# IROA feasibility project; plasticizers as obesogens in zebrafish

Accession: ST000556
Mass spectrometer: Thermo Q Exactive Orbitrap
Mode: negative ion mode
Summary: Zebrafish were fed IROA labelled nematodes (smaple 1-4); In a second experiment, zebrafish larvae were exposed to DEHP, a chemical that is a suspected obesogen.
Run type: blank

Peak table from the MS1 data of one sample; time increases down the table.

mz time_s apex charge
259.876 560 5.4e3 -
93.008 563 1.0e4 -
199.097 563 1.0e4 -
97.040 564 5.4e3 -
136.910 566 7.0e3 -
243.124 566 6.4e3 -
112.989 567 1.0e4 -
120.057 567 5.4e3 -
132.992 567 7.4e3 -
111.020 568 5.7e3 -
121.944 569 5.2e3 -
125.036 569 4.8e3 -
169.087 569 4.8e3 -
93.008 569 1.2e4 -
343.213 570 2.0e4 -
227.092 570 1.9e4 1
128.959 570 5.4e3 -
112.989 571 9.8e3 -
368.889 572 5.1e3 -
136.051 573 5.9e3 -
154.015 573 5.0e3 -
103.014 573 4.6e3 -
78.958 573 8.2e3 -
80.974 574 1.2e4 -
238.879 574 5.3e3 -
92.025 574 1.1e4 -
154.974 574 4.6e3 -
84.009 575 4.5e3 -
243.124 575 6.7e3 -
160.976 575 4.9e3 -
243.946 577 5.7e3 -
112.989 578 9.8e3 -
149.994 578 8.9e3 -
159.980 578 7.0e3 -
130.966 578 6.1e3 -
240.911 578 6.0e3 -
157.012 578 5.8e3 -
192.929 578 5.1e3 -
189.017 578 5.1e3 -
200.965 578 4.5e3 -
